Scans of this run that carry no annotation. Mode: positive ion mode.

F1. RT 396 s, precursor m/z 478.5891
256.053 1
299.234 1
369.207 1
380.321 100
381.304 28
382.306 5
398.317 49
399.336 14
400.269 2
411.114 2
418.180 2
424.210 1
442.247 2
459.215 6
460.181 8
461.266 4
462.156 2
462.342 1

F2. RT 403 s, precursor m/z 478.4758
165.159 2
203.148 3
221.075 2
258.085 1
295.224 1
309.121 2
353.170 1
375.084 1
377.086 2
378.196 2
379.281 9
380.311 100
381.286 27
382.270 2
389.105 2
397.248 3
398.315 58
399.327 13
405.212 3
415.255 2
417.206 1
418.163 2
419.063 1
423.284 2
431.097 3
431.483 3
435.255 2
437.059 2
441.200 2
442.193 5
443.068 2
459.191 10
460.208 24
461.195 15
462.245 7
469.084 2

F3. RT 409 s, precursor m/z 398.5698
119.147 8
128.064 10
131.092 20
142.057 6
153.015 16
154.964 16
157.052 69
159.084 54
160.116 6
163.022 8
171.060 10
173.088 14
183.172 14
184.928 7
185.897 10
196.998 18
199.058 10
209.153 12
210.865 7
211.229 19
212.025 14
213.115 21
224.166 18
227.084 20
253.145 100
258.147 6
271.272 12
281.209 11
327.217 38
338.178 11
339.397 9
380.303 7
382.212 35
383.193 75
383.466 15
384.362 12

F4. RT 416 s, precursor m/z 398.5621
117.091 10
126.111 28
128.068 11
129.070 14
131.068 14
133.076 15
142.079 13
143.056 12
145.082 20
146.154 9
147.126 15
150.100 10
155.080 12
157.132 55
159.076 36
166.139 21
169.123 14
171.107 27
173.117 9
175.138 14
183.097 17
197.119 16
211.120 20
223.048 9
224.103 13
253.164 77
254.117 10
312.235 8
327.241 85
328.281 22
368.237 29
380.299 28
382.279 56
383.281 56
384.258 11
396.288 100

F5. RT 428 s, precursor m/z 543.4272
263.022 1
285.070 10
306.007 1
327.062 1
329.089 2
372.226 1
396.358 5
397.277 10
398.302 2
407.227 1
412.209 1
423.106 2
425.105 2
441.229 100
442.205 26
443.188 5
453.710 1
460.081 1
479.241 2
483.264 1
492.306 1
496.262 1
499.178 1
507.319 4
508.344 3
510.339 6
511.283 1
516.146 2
524.049 2
524.257 3
525.221 5
526.229 7
527.068 1

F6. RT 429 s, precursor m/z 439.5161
225.084 10
243.062 9
249.033 8
261.052 12
263.129 9
277.087 16
279.062 8
287.126 8
289.201 18
305.128 16
307.124 24
309.175 11
311.131 16
317.226 16
323.222 18
335.155 44
336.100 11
337.117 9
341.176 9
342.201 16
353.243 14
361.227 13
363.113 10
377.277 9
381.233 8
385.170 9
393.204 26
394.221 16
395.252 10
403.216 24
404.203 8
405.157 17
420.209 27
421.282 100
422.238 50
423.244 42

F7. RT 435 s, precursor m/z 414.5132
132.969 2
134.091 2
145.119 2
147.117 2
148.128 4
149.091 3
150.086 100
151.086 9
152.055 2
163.113 2
176.073 3
177.123 2
178.213 6
185.203 2
191.088 6
192.072 3
197.077 2
204.173 69
205.177 11
211.110 2
223.018 2
253.180 4
254.121 2
259.171 2
271.122 3
326.294 3
341.233 3
342.203 2
368.354 2
369.261 2
382.288 66
383.315 19
384.260 3
396.302 78
397.321 32
398.239 3

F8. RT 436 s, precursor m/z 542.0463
396.309 15
397.263 5
399.241 1
401.325 1
406.225 1
426.284 3
428.230 1
439.274 2
441.269 3
453.272 1
481.085 1
492.312 2
495.364 100
496.346 36
497.360 6
498.195 2
523.199 1
524.188 2

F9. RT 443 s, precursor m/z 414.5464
124.160 3
132.176 4
136.148 5
148.063 5
150.140 94
151.097 8
157.184 7
159.095 6
164.133 12
176.034 9
177.072 4
178.124 5
190.160 4
192.178 4
199.176 3
202.116 3
204.173 82
205.151 16
207.090 3
253.161 10
259.105 4
326.083 6
326.340 5
328.113 5
354.154 8
368.379 7
377.210 4
379.210 3
382.259 85
383.257 17
395.126 12
395.321 5
396.276 100
397.277 38
398.317 9
403.698 3

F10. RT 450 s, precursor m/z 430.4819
180.053 33
181.033 2
186.222 2
209.071 1
211.160 2
227.241 2
249.178 1
251.115 1
256.968 2
269.171 2
273.086 100
274.155 16
274.912 1
285.032 2
299.234 2
299.959 1
313.217 2
314.387 1
315.272 2
333.289 1
350.991 1
372.107 1
377.286 2
383.986 1
393.248 2
394.162 2
394.958 1
395.147 1
398.288 1
401.207 2
411.266 19
412.269 21
413.291 9
414.215 2

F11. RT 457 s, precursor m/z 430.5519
133.141 2
157.076 2
180.045 22
181.033 3
214.022 2
225.128 3
251.262 2
253.108 2
269.095 4
271.151 10
273.083 100
274.086 12
289.126 3
295.212 2
304.679 2
313.048 3
314.148 2
315.072 2
316.196 2
335.180 4
341.183 3
346.144 2
348.972 2
365.179 2
383.189 3
393.175 4
394.204 6
395.122 2
395.285 5
407.994 3
408.892 3
409.334 4
411.216 15
412.259 18
413.267 16
414.303 3

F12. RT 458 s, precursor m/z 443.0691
176.116 5
223.131 5
225.115 5
229.135 5
231.130 5
261.163 8
283.203 9
287.154 5
293.196 6
299.214 5
307.168 5
309.135 5
311.208 6
313.173 6
315.269 5
317.154 7
319.155 5
337.142 5
341.192 5
345.283 5
355.199 9
371.236 5
377.239 6
379.241 9
387.184 5
395.295 5
397.263 6
405.252 37
406.285 7
407.256 59
408.299 23
422.921 5
423.272 100
424.270 46
425.255 75
426.295 21

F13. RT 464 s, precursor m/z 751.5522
211.181 6
212.108 3
254.146 4
267.206 3
279.204 3
285.147 4
286.158 3
292.129 5
300.159 2
312.115 3
314.161 3
322.206 4
330.082 6
340.184 100
341.141 19
358.153 45
358.825 5
359.162 17
359.996 3
375.863 7
376.144 17
376.829 4
377.163 3
377.394 3
377.808 4
378.268 6
378.426 2
378.711 2
379.343 4
380.392 3
715.178 5
732.653 2
732.915 8
733.142 8
733.381 3
734.336 5

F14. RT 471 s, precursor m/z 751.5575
211.127 2
249.102 1
251.203 3
253.131 2
254.232 1
277.171 2
279.222 2
281.140 3
292.160 18
293.130 3
294.152 1
295.168 3
296.244 1
310.199 2
311.232 2
312.146 2
314.226 2
322.176 3
323.209 2
330.162 9
331.119 1
340.154 48
341.163 7
358.131 100
358.809 8
359.150 19
376.126 6
376.988 3
377.230 3
715.284 8
716.263 3
731.232 2
732.257 2
732.862 3
733.190 3
733.800 2

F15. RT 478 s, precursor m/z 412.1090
114.990 2
145.112 3
161.084 2
170.991 2
180.027 100
181.116 6
191.084 6
213.126 3
225.155 2
226.116 2
233.093 42
234.126 9
251.105 18
252.048 6
255.027 5
255.162 2
269.155 2
271.147 4
273.068 5
277.169 2
279.206 3
289.178 2
311.096 2
341.159 2
352.152 2
365.198 2
368.178 3
374.233 2
384.143 2
391.164 3
391.483 5
392.136 84
392.776 3
393.087 19
394.189 5
395.297 5

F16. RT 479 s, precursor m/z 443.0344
142.042 4
199.190 5
225.095 3
233.199 4
243.075 4
259.138 9
261.107 9
267.108 9
279.144 4
283.144 6
285.168 9
293.133 6
295.291 5
303.103 6
313.201 4
315.137 6
317.130 4
325.136 4
335.135 4
336.230 5
357.191 4
363.333 4
377.390 5
390.213 4
395.279 8
396.245 10
397.318 15
405.171 11
406.332 8
407.249 35
408.240 10
413.276 5
423.260 50
424.201 36
425.260 100
426.326 29

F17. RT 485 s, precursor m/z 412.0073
145.050 3
157.007 3
180.031 100
181.052 5
206.897 3
207.259 3
222.147 3
233.140 10
251.134 8
254.742 4
255.132 9
256.203 3
261.053 5
267.074 8
269.105 4
277.050 3
283.042 4
296.193 5
309.106 7
320.240 4
336.145 3
338.193 3
341.033 3
347.178 3
351.133 5
352.212 4
364.014 3
374.412 4
375.323 8
377.261 5
391.804 5
392.141 19
393.096 22
393.338 9
394.297 10
395.220 26

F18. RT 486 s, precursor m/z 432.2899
157.060 7
159.134 9
163.090 9
245.122 11
273.104 67
274.081 16
275.153 8
283.140 11
288.176 6
293.160 8
294.941 6
299.140 12
304.160 6
329.210 6
336.110 8
339.022 59
343.238 6
349.274 11
351.220 6
353.085 9
360.929 6
371.225 11
377.234 15
379.207 11
386.313 12
394.178 13
395.242 20
397.244 10
403.232 12
405.234 12
408.022 6
410.116 12
412.298 100
413.250 77
414.245 37
415.228 33

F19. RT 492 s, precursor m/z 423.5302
159.147 7
185.024 14
203.189 9
207.099 15
209.125 9
221.173 14
222.898 12
231.228 10
251.234 16
255.123 13
265.137 8
275.140 14
277.095 11
280.147 8
281.103 10
288.084 14
295.136 68
297.055 8
299.241 9
313.116 10
323.222 14
339.135 9
351.013 22
353.138 8
363.282 13
365.307 9
369.076 41
370.161 10
387.264 15
395.283 16
396.283 10
404.198 13
405.242 100
406.201 41
407.260 42
412.709 9

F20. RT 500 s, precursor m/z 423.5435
165.097 9
215.128 9
225.076 8
243.069 10
251.068 9
261.229 8
263.061 8
265.110 9
269.148 7
281.090 8
283.131 10
297.109 10
311.114 8
313.175 13
317.197 7
321.164 16
323.182 12
325.211 14
339.171 30
340.155 8
349.206 8
353.146 7
359.237 16
363.208 18
377.273 22
378.287 17
379.257 7
387.171 28
387.354 8
388.240 21
389.265 12
395.222 11
404.315 30
405.224 100
406.216 25
407.237 38

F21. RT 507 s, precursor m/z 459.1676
165.102 6
169.148 4
175.092 5
193.045 4
231.107 4
243.096 6
281.149 5
283.128 6
301.115 8
317.180 6
325.239 5
327.183 4
331.180 6
333.141 5
342.271 4
357.236 5
369.289 6
381.254 5
393.318 4
395.313 8
397.245 9
403.258 8
405.273 15
406.247 4
411.278 8
413.200 8
421.283 31
422.259 12
423.287 49
424.267 17
426.278 40
427.249 11
439.248 83
440.256 47
441.247 100
442.258 23

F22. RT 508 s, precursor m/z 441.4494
145.126 4
233.050 4
251.152 4
259.167 9
285.183 8
293.077 3
299.147 4
301.149 3
315.180 3
317.165 6
321.194 4
323.265 4
325.166 3
335.180 6
339.204 9
351.184 5
353.193 5
357.222 4
369.263 4
380.338 100
381.300 34
382.327 5
387.291 9
388.243 4
395.243 8
396.308 12
397.237 5
403.222 6
405.287 38
406.266 14
407.211 6
421.254 29
422.197 16
423.244 74
424.254 33
425.206 18

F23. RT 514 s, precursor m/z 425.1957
163.088 4
176.981 4
199.078 3
239.164 7
247.101 5
249.060 5
253.073 5
255.152 6
263.150 4
265.115 5
267.108 6
279.192 3
281.138 9
283.195 8
307.177 4
309.222 4
319.229 9
335.164 3
337.182 12
341.173 6
355.233 6
362.102 4
363.221 4
371.220 5
379.249 11
380.257 4
387.411 5
388.340 4
389.257 31
390.265 7
397.260 15
398.370 5
405.216 24
406.275 12
407.285 100
408.214 20

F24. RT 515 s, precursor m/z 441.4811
165.095 8
173.003 5
207.082 5
227.199 6
237.078 5
255.061 6
279.087 5
287.102 5
301.158 7
303.172 6
317.136 8
323.244 6
335.175 9
336.124 8
353.081 6
357.157 6
371.227 6
372.289 5
377.328 6
379.214 5
380.344 11
381.248 7
382.244 7
387.244 9
389.269 5
396.264 5
397.177 6
404.225 10
405.287 41
406.275 8
407.269 19
413.248 6
422.179 16
423.265 100
424.218 23
425.295 27

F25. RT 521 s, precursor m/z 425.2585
165.173 17
171.079 7
181.053 6
189.117 8
215.101 8
225.079 17
241.112 7
243.085 40
244.142 7
261.099 15
281.123 6
283.149 12
291.216 8
295.153 11
299.149 8
301.187 7
309.178 10
313.258 8
335.167 18
355.228 9
361.238 6
363.296 8
377.212 9
379.214 12
380.217 6
387.313 13
388.194 6
389.287 27
390.212 12
395.244 13
397.268 15
398.296 22
405.246 81
406.209 19
407.263 100
408.213 21

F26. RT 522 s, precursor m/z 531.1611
178.991 7
207.076 9
235.113 61
235.247 14
236.103 16
244.051 28
262.107 9
274.019 18
280.136 7
281.129 11
292.033 56
293.089 17
294.096 6
300.134 6
310.085 29
310.915 10
311.114 10
324.085 6
328.031 19
328.749 7
329.073 9
361.235 9
373.227 6
439.302 9
482.180 21
483.118 9
487.302 12
488.304 6
495.292 6
500.175 17
501.147 6
511.368 19
512.253 75
513.233 100
514.229 42
515.376 8

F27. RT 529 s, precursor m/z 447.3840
177.085 1
245.078 2
247.166 69
248.176 13
249.139 1
265.059 1
399.272 3
409.278 1
411.304 7
412.235 2
413.239 1
417.324 3
427.287 6
428.305 3
429.279 100
430.276 28
431.283 2

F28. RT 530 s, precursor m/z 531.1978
179.143 11
207.194 10
235.095 98
236.119 12
274.138 5
275.245 6
281.113 25
305.147 9
335.082 7
343.199 6
359.228 6
361.178 5
373.232 6
385.235 8
386.261 5
387.237 7
404.230 6
409.321 7
411.183 5
453.331 7
455.273 6
458.087 5
469.217 9
484.119 5
486.297 8
494.145 7
495.205 6
497.270 7
499.179 6
511.241 42
512.264 44
513.232 100
513.951 5
514.268 54
515.008 10
515.238 9

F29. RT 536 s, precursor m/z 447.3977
215.972 2
223.128 2
245.116 3
247.095 23
248.126 5
249.181 8
257.204 2
259.123 2
263.137 3
264.187 2
265.205 3
269.142 2
278.053 2
302.298 2
303.135 3
320.097 2
322.149 2
374.050 1
375.207 2
381.070 2
384.276 2
385.302 4
386.226 4
387.218 4
393.250 2
399.317 3
409.287 2
410.295 4
411.267 15
412.280 3
415.242 2
416.174 2
427.354 3
428.290 36
429.289 100
430.263 23

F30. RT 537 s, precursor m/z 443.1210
191.101 3
229.157 6
239.161 3
247.130 4
255.158 4
261.151 4
265.097 4
267.148 5
281.151 3
283.171 4
285.113 9
293.219 4
297.186 5
301.195 6
303.212 5
309.220 5
319.114 4
337.203 10
341.178 5
353.238 10
355.202 7
371.187 3
377.285 4
379.249 7
387.259 4
389.269 12
395.271 11
405.244 19
406.293 7
407.293 45
408.286 10
413.267 4
423.275 67
424.272 23
425.261 100
426.261 24

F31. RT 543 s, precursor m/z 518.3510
184.029 100
185.043 5
207.116 1
319.093 1
401.142 1
428.309 3
442.277 8
454.237 1
456.375 1
457.278 2
464.328 2
482.305 3
483.257 2
489.166 1
498.350 3
499.167 2
499.736 1
500.311 94
501.290 21
502.219 3
503.193 1
510.240 1

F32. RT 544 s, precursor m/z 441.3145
161.114 19
203.147 4
227.140 7
229.174 12
231.120 4
241.102 4
247.183 4
265.106 4
283.104 8
293.109 4
297.181 4
299.150 5
301.166 7
307.140 6
311.124 8
317.164 5
325.175 4
329.117 7
335.181 8
337.169 4
341.120 5
343.160 4
344.226 5
353.225 4
357.125 4
377.264 10
387.323 8
395.299 11
403.174 5
405.224 40
406.279 9
421.258 9
422.237 18
423.273 100
424.272 21
425.279 14

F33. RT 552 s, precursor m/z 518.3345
184.066 31
212.209 3
231.236 4
247.087 3
277.009 4
353.216 4
361.144 4
373.138 3
394.252 10
395.238 14
395.743 3
396.212 4
405.160 4
419.233 3
424.167 4
439.423 4
440.341 13
441.327 5
455.338 3
458.292 3
459.333 3
469.165 4
473.142 3
481.298 9
482.298 100
483.316 29
484.421 6
485.140 7
486.335 8
488.140 4
498.335 6
499.307 34
500.290 87
501.326 35
502.240 6
512.616 3

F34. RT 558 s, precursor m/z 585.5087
261.025 1
307.108 9
308.095 2
325.178 1
335.139 4
353.170 5
429.200 1
511.319 2
521.211 3
539.248 31
540.271 15
541.308 2
549.267 1
557.274 100
558.241 33
559.210 7
565.974 1
567.238 9
568.159 4

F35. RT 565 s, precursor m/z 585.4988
279.127 3
299.200 3
307.086 10
308.141 3
333.189 4
335.071 3
353.093 12
378.116 4
424.366 3
429.198 21
430.272 7
466.151 3
497.412 3
521.283 6
522.354 4
524.289 4
525.166 5
526.333 7
527.206 4
531.211 3
538.053 3
539.253 38
540.287 15
541.226 4
547.648 3
548.254 4
550.367 7
551.190 9
557.256 100
558.268 42
559.240 10
566.283 18
567.263 32
568.271 6
569.315 15
575.590 3

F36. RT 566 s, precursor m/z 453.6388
159.065 3
160.053 3
175.106 100
176.101 15
177.108 3
189.053 2
197.136 2
228.126 2
232.098 2
243.230 3
266.034 2
279.177 7
281.233 2
312.191 3
328.126 2
329.037 2
353.132 2
354.220 3
355.334 2
365.119 2
375.296 2
391.333 2
392.317 4
393.150 2
407.213 2
408.132 2
409.187 8
416.241 2
419.252 5
422.129 2
425.226 2
434.001 2
434.293 3
435.216 12
436.236 10
437.292 13

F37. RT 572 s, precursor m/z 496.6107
236.106 11
237.165 1
478.354 100
479.305 35
480.342 5

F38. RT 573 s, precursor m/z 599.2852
201.241 4
236.053 4
271.716 4
306.112 4
311.140 100
312.125 15
312.964 4
329.085 5
332.892 4
345.222 5
367.145 7
371.383 4
405.147 4
408.024 5
410.209 4
413.772 5
425.331 5
426.279 6
429.356 8
436.295 5
475.334 4
495.178 5
535.220 5
552.085 4
553.273 5
554.176 4
555.229 4
556.211 4
559.055 12
575.339 6
578.578 4
580.365 14
581.085 4
581.324 15
582.306 5
583.200 12

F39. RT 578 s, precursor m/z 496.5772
236.100 11
237.136 2
477.265 2
478.318 100
479.307 35
480.330 5

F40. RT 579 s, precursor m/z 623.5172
255.171 3
277.147 4
295.118 3
329.303 3
351.069 5
369.092 33
369.270 9
370.176 8
405.298 4
423.196 100
424.195 20
441.079 9
441.310 5
441.998 4
477.268 31
478.108 4
478.303 5
495.207 49
496.226 10
497.254 3
501.712 4
514.117 3
533.116 2
539.085 3
551.165 59
552.208 15
553.250 4
564.240 3
569.198 62
570.295 18
576.216 3
586.460 6
587.929 3
592.205 4
593.237 3
605.230 8

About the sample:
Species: Fungi
Instrument: amaZon X
Preparation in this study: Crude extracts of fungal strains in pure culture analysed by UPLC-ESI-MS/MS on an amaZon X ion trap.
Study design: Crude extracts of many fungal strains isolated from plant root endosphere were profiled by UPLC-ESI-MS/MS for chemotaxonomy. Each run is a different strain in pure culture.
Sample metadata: setting: root endosphere isolate; material: crude extract of pure fungal culture; method: UPLC-ESI-MS/MS, amaZon X
Study: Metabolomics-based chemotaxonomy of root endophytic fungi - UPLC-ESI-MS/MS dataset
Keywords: Endophytes, Fungi
